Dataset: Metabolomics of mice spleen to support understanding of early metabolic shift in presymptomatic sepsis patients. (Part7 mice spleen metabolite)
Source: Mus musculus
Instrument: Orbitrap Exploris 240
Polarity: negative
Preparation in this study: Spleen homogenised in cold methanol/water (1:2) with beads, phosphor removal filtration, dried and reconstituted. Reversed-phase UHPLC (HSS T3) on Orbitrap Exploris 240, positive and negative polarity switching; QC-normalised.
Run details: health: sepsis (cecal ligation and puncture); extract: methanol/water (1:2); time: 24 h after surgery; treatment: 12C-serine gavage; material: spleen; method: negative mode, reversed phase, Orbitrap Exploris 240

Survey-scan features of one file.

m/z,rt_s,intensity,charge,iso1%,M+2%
542.281,362,1.7e5,1,27,-
240.135,362,1.5e5,-,-,-
491.284,362,1.5e5,-,-,-
428.288,362,1.2e5,-,-,-
308.138,362,1.1e5,-,-,-
386.155,362,5.8e4,-,-,-
422.118,362,5.2e4,-,-,-
332.014,363,4.5e5,-,-,-
321.985,363,4.4e5,-,-,-
199.109,363,3.9e5,-,-,-
679.390,363,2.9e5,1,44,40
357.961,363,1.8e5,-,-,-
520.112,363,1.5e5,-,-,-
322.993,363,1.5e5,-,-,-
323.982,363,1.5e5,-,-,-
359.958,363,1.1e5,-,-,-
287.016,363,9.8e4,-,-,-
357.214,363,8.9e4,-,-,-
594.761,363,8.8e4,-,-,-
269.073,363,8.6e4,-,-,-
328.019,363,5.9e4,-,-,-
461.244,363,5.3e4,-,-,-
371.230,363,5.1e4,-,-,-
485.208,364,4.3e5,-,-,-
350.021,364,3.9e5,-,-,-
365.097,364,3.5e5,1,15,-
503.215,364,2.7e5,-,-,-
339.992,364,2.6e5,-,-,-
351.029,364,2.0e5,-,-,-
348.160,364,1.6e5,-,-,-
375.968,364,1.4e5,-,-,-
341.000,364,1.3e5,1,13,-
376.976,364,9.7e4,-,-,-
129.056,364,9.2e4,-,-,-
407.144,364,8.9e4,-,-,-
462.151,364,8.8e4,-,-,-
377.966,364,8.6e4,-,-,-
353.029,364,8.3e4,-,-,-
556.127,364,8.2e4,-,-,-
373.173,364,6.9e4,-,-,-
419.016,364,6.3e4,-,-,-
329.183,364,5.2e4,-,-,-
680.879,364,1.6e5,2,75,-
344.182,364,1.4e5,-,-,-
581.321,364,1.3e5,1,34,-
692.362,364,9.4e4,2,67,-
341.989,364,8.8e4,-,-,-
684.346,364,6.8e4,2,68,-
947.521,364,5.7e4,2,131,-
423.037,365,2.1e5,-,-,-
392.108,365,1.3e5,-,-,-
413.009,365,9.9e4,-,-,-
378.039,365,9.4e4,-,-,-
541.373,365,8.2e4,-,-,-
443.177,365,7.1e4,-,-,-
346.102,365,5.8e4,-,-,-
445.054,366,4.0e5,-,-,-
741.358,366,2.3e5,1,42,-
331.061,366,1.7e5,-,-,-
316.188,366,1.2e5,-,-,-
302.172,366,1.1e5,-,-,-
272.162,366,1.0e5,-,-,-
394.056,366,9.5e4,-,-,-
171.012,366,9.3e4,-,-,-
367.037,366,8.8e4,-,-,-
430.181,366,6.6e4,-,-,-
628.848,366,4.0e5,2,64,-
465.097,366,1.6e5,-,-,-
376.188,366,1.5e5,-,-,-
366.180,366,1.1e5,-,-,-
455.069,366,1.1e5,-,-,-
354.021,366,1.0e5,-,-,-
475.126,366,1.0e5,-,-,-
393.199,366,9.2e4,-,-,-
212.002,366,7.3e4,-,-,-
356.018,366,6.2e4,-,-,-
357.251,367,3.1e5,-,-,-
315.118,367,1.1e5,-,-,-
433.210,367,7.3e4,-,-,-
396.021,368,4.1e5,-,-,-
375.121,368,2.6e5,-,-,-
366.016,368,1.9e5,-,-,-
398.018,368,1.6e5,-,-,-
385.992,368,1.5e5,-,-,-
320.162,368,1.5e5,-,-,-
308.125,368,1.2e5,-,-,-
355.987,368,1.0e5,-,-,-
434.155,368,5.7e4,-,-,-
156.103,368,5.1e4,-,-,-
274.120,368,4.4e5,1,15,-
358.198,368,2.6e5,-,-,-
394.998,368,2.1e5,-,-,-
394.199,368,1.2e5,1,23,-
471.208,368,8.4e4,-,-,-
419.042,368,6.5e4,-,-,-
384.969,368,6.3e4,-,-,-
396.995,368,5.5e4,-,-,-
464.165,369,4.5e5,-,-,-
300.193,369,4.4e5,-,-,-
405.027,369,4.2e5,1,22,-
490.267,369,4.1e5,-,-,-
348.005,369,4.1e5,-,-,-
350.172,369,4.1e5,1,20,-
386.149,369,3.6e5,-,-,-
349.013,369,3.3e5,-,-,-
360.029,369,2.6e5,-,-,-
328.092,369,2.5e5,-,-,-
491.291,369,2.3e5,1,23,-
245.114,369,2.1e5,-,-,-
416.194,369,1.9e5,-,-,-
374.097,369,1.9e5,-,-,-
396.178,369,1.9e5,-,-,-
413.168,369,1.6e5,-,-,-
286.177,369,1.4e5,-,-,-
271.070,369,1.3e5,-,-,-
563.111,369,1.3e5,-,-,-
414.186,369,1.3e5,-,-,-
370.084,369,1.2e5,-,-,-
629.315,369,1.1e5,-,-,-
338.984,369,1.1e5,-,-,-
350.000,369,1.0e5,-,-,-
394.011,369,1.0e5,-,-,-
431.288,369,8.1e4,-,-,-
393.191,369,7.1e4,-,-,-
385.977,369,6.4e4,-,-,-
337.976,369,6.0e4,-,-,-
318.148,369,6.0e4,-,-,-
505.959,369,5.3e4,-,-,-
416.999,369,5.1e4,-,-,-
712.437,370,4.2e5,-,-,-
364.049,370,2.9e5,1,17,36
371.230,370,2.1e5,-,-,-
385.257,370,1.9e5,-,-,-
329.081,370,1.7e5,-,-,-
343.148,370,1.7e5,-,-,-
558.236,370,1.4e5,-,-,-
346.209,370,1.3e5,-,-,-
319.052,370,1.2e5,-,-,-
378.167,370,1.2e5,-,-,-
297.143,370,1.0e5,-,-,-
372.214,370,9.7e4,-,-,-
485.223,370,9.1e4,-,-,-
407.207,370,9.0e4,-,-,-
118.993,370,8.3e4,-,-,-
366.215,370,8.2e4,-,-,-
548.208,370,6.8e4,-,-,-
230.153,370,6.6e4,-,-,-
357.024,370,6.1e4,-,-,-
372.083,370,5.6e4,-,-,-
265.133,370,5.2e4,-,-,-
328.073,370,5.1e4,-,-,-
453.226,370,2.1e5,-,-,-
288.157,370,1.3e5,-,-,-
402.150,370,1.3e5,-,-,-
324.133,370,1.2e5,-,-,-
782.406,370,1.2e5,1,39,-
713.374,370,8.7e4,-,-,-
669.338,370,7.1e4,-,-,-
322.141,370,7.0e4,-,-,-
145.051,370,6.6e4,-,-,-
148.044,371,4.2e5,-,-,-
142.051,371,3.8e5,-,-,-
426.171,371,3.4e5,-,-,-
381.116,371,3.0e5,-,-,-
525.088,371,2.6e5,-,-,-
334.977,371,1.9e5,-,-,-
315.927,371,1.5e5,-,-,-
289.980,371,1.1e5,-,-,-
465.272,371,1.1e5,-,-,-
181.051,371,1.0e5,-,-,-
849.449,371,9.6e4,-,-,-
317.924,371,9.5e4,-,-,-
279.951,371,9.4e4,-,-,-
330.983,371,9.1e4,-,-,-
304.047,371,9.0e4,-,-,-
234.061,371,7.9e4,-,-,-
324.948,371,6.8e4,-,-,-
258.042,371,6.3e4,-,-,-
370.954,371,5.5e4,-,-,-
336.157,371,5.2e4,-,-,-
380.983,371,5.0e4,-,-,-
326.029,371,4.9e4,-,-,-
354.008,372,4.2e5,1,29,31
590.124,372,3.2e5,-,-,-
359.974,372,2.3e5,-,-,-
117.056,372,2.3e5,-,-,-
335.034,372,2.2e5,-,-,-
303.096,372,1.7e5,-,-,-
389.984,372,1.5e5,-,-,-
361.971,372,1.4e5,-,-,-
325.005,372,1.3e5,-,-,-
333.107,372,1.3e5,-,-,-
620.134,372,1.3e5,-,-,-
391.981,372,1.1e5,-,-,-
360.981,372,1.0e5,-,-,-
349.101,372,9.1e4,-,-,-
376.037,372,9.0e4,-,-,-
390.991,372,8.9e4,-,-,-
371.084,372,8.3e4,-,-,-
367.044,372,7.8e4,-,-,-
337.034,372,7.8e4,-,-,-
362.978,372,7.5e4,-,-,-
523.220,372,6.6e4,-,-,-
334.026,372,6.6e4,-,-,-
378.035,372,5.4e4,-,-,-
494.274,372,5.0e4,-,-,-
691.817,372,3.1e5,2,79,-
399.189,372,2.6e5,-,-,-
259.130,372,2.2e5,-,-,-
436.197,372,1.6e5,1,13,25
484.197,372,1.5e5,-,-,-
514.213,372,1.5e5,-,-,-
562.214,372,1.5e5,-,-,-
511.216,372,1.0e5,-,-,-
400.220,372,7.4e4,-,-,-
798.917,373,3.0e5,2,74,-
129.056,373,2.2e5,-,-,-
392.183,373,1.8e5,-,-,-
316.152,373,9.9e4,-,-,-
330.167,373,8.9e4,-,-,-
747.369,373,8.4e4,-,-,-
463.217,373,7.2e4,-,-,-
647.342,373,5.4e4,1,54,-
656.299,374,3.5e5,2,64,-
125.873,374,1.9e5,-,-,-
501.218,374,1.7e5,-,-,-
229.874,374,1.5e5,-,-,-
416.165,374,1.3e5,-,-,-
302.172,374,9.5e4,-,-,-
423.202,374,7.8e4,-,-,-
219.845,374,7.7e4,-,-,-
338.149,374,7.4e4,-,-,-
790.390,374,3.3e5,1,42,11
217.866,374,1.3e5,-,-,-
498.341,374,8.2e4,-,-,-
372.133,374,7.3e4,-,-,-
450.150,374,7.1e4,-,-,-
391.199,374,5.9e4,-,-,-
373.209,374,5.4e4,-,-,-
400.134,374,5.0e4,-,-,-
612.782,375,4.0e5,2,74,-
444.197,375,2.7e5,-,-,-
366.180,375,2.3e5,1,15,36
406.050,375,1.3e5,-,-,-
127.870,375,1.1e5,-,-,-
389.183,375,1.1e5,-,-,-
315.096,375,1.1e5,-,-,-
396.021,375,1.0e5,-,-,-
392.031,375,1.0e5,-,-,-
460.192,375,9.5e4,-,-,-
275.104,375,9.0e4,-,-,-
312.193,375,7.8e4,-,-,-
347.033,375,7.7e4,-,-,-
553.300,375,7.2e4,-,-,-
382.175,375,7.2e4,-,-,-
375.120,375,6.0e4,-,-,-
538.300,376,3.9e5,-,-,-
341.183,376,1.4e5,-,-,-
458.299,376,1.3e5,-,-,-
407.107,376,6.5e4,-,-,-
644.305,376,1.3e5,-,-,-
525.268,376,1.2e5,-,-,-
629.279,376,6.8e4,-,-,-
805.926,376,6.4e4,2,69,-
630.296,377,4.3e5,2,66,-
164.072,377,1.5e5,-,-,-
301.081,377,1.5e5,-,-,-
379.024,377,9.9e4,-,-,-
513.341,377,9.5e4,-,-,-
378.016,377,9.1e4,-,-,-
605.295,377,8.2e4,-,-,-
333.018,377,8.2e4,-,-,-
449.252,377,7.9e4,-,-,-
323.125,377,6.9e4,-,-,-
273.146,378,3.6e5,1,13,-
344.219,378,2.6e5,-,-,-
372.214,378,1.5e5,-,-,-
358.198,378,1.3e5,-,-,-
311.943,378,1.3e5,-,-,-
301.914,378,6.3e4,-,-,-
332.164,378,5.3e4,-,-,-
542.245,378,5.3e4,-,-,-
300.193,378,3.1e5,-,-,-
414.185,378,1.2e5,-,-,-
336.169,378,1.1e5,-,-,-
428.288,378,1.0e5,-,-,-
298.177,378,8.6e4,-,-,-
158.082,378,7.3e4,-,-,-
319.052,379,4.3e5,-,-,-
513.238,379,4.0e5,-,-,-
530.356,379,4.0e5,1,27,-
356.017,379,3.3e5,-,-,-
512.230,379,3.1e5,-,-,-
328.073,379,3.0e5,-,-,-
355.029,379,3.0e5,1,15,66
230.153,379,2.5e5,-,-,-
372.083,379,2.4e5,-,-,-
397.068,379,2.1e5,-,-,-
475.011,379,2.0e5,-,-,-
346.198,379,1.9e5,-,-,-
556.241,379,1.9e5,-,-,-
345.124,379,1.9e5,-,-,-
370.084,379,1.8e5,1,30,-
515.238,379,1.7e5,-,-,-
365.130,379,1.6e5,-,-,-
185.166,379,1.6e5,-,-,-
265.133,379,1.5e5,-,-,-
362.054,379,1.3e5,-,-,-
536.310,379,1.3e5,-,-,-
321.049,379,1.3e5,-,-,-
626.223,379,1.3e5,-,-,-
314.134,379,1.2e5,-,-,-
112.988,379,1.1e5,-,-,-
358.084,379,1.1e5,-,-,-
333.077,379,1.0e5,-,-,-
320.162,379,1.0e5,-,-,-
359.114,379,9.9e4,-,-,-
352.151,379,8.8e4,-,-,-
377.027,379,8.6e4,-,-,-
465.056,379,8.0e4,-,-,-
203.087,379,7.5e4,-,-,-
342.122,379,7.4e4,-,-,-
487.011,379,7.1e4,-,-,-
255.152,379,6.4e4,-,-,-
363.135,379,6.3e4,-,-,-
203.074,379,6.2e4,-,-,-
542.999,379,6.2e4,-,-,-
415.220,379,5.6e4,-,-,-
741.402,379,5.4e4,-,-,-
273.163,379,5.4e4,-,-,-
357.214,379,5.3e4,-,-,-
378.203,380,3.7e5,-,-,-
576.226,380,2.4e5,-,-,-
523.314,380,2.2e5,-,-,-
314.209,380,2.0e5,-,-,-
318.044,380,1.5e5,-,-,-
387.055,380,1.2e5,-,-,-
442.066,380,1.0e5,-,-,-
438.073,380,9.6e4,-,-,-
378.035,380,8.2e4,-,-,-
342.058,380,6.8e4,-,-,-
358.015,380,5.2e4,-,-,-
362.172,380,1.2e5,-,-,-
359.172,380,8.8e4,-,-,-
727.838,380,8.6e4,-,-,-
444.197,381,2.0e5,-,-,-
691.817,381,1.8e5,2,74,-
121.029,381,1.3e5,-,-,-
427.176,381,1.1e5,-,-,-
328.188,381,6.5e4,-,-,-
383.230,381,5.7e4,-,-,-
125.873,382,3.3e5,-,-,-
165.019,382,2.5e5,1,13,-
505.192,382,1.6e5,1,25,-
454.195,382,8.2e4,-,-,-
625.819,382,7.4e4,-,-,-
408.063,382,4.2e5,-,-,-
398.034,382,2.9e5,-,-,-
260.104,382,2.2e5,-,-,-
259.130,382,1.1e5,-,-,-
400.031,382,7.4e4,-,-,-
485.223,382,6.6e4,-,-,-
519.247,382,5.7e4,1,39,-
417.050,382,5.6e4,-,-,-
331.141,383,2.4e5,-,-,-
648.301,383,1.8e5,2,77,-
528.268,383,8.9e4,-,-,-
595.272,383,8.4e4,-,-,-
472.058,383,8.2e4,-,-,-
257.913,383,6.6e4,-,-,-
517.256,383,6.4e4,-,-,-
353.036,383,5.7e4,-,-,-
364.188,384,1.9e5,1,21,-
344.219,384,1.4e5,1,19,-
473.208,384,6.7e4,-,-,-
293.114,384,2.1e5,-,-,-
419.042,384,1.8e5,-,-,-
709.859,384,1.7e5,2,85,-
261.088,384,1.7e5,-,-,-
409.013,384,1.1e5,-,-,-
456.294,384,7.4e4,-,-,-
437.252,384,6.6e4,-,-,-
304.130,385,4.0e5,-,-,-
366.011,385,2.3e5,-,-,-
406.050,385,2.3e5,-,-,-
336.106,385,2.2e5,-,-,-
376.040,385,1.7e5,-,-,-
690.347,385,1.4e5,-,-,-
396.022,385,1.3e5,-,-,-
368.008,385,8.1e4,-,-,-
374.044,385,7.4e4,-,-,-
330.034,385,6.0e4,-,-,-
401.988,385,5.3e4,-,-,-
540.262,385,5.0e4,-,-,-
518.299,385,5.0e4,-,-,-
128.878,386,1.8e5,-,-,-
357.214,386,6.5e4,-,-,-
407.144,387,4.6e5,-,-,-
438.073,387,3.7e5,1,25,-
428.045,387,2.6e5,-,-,-
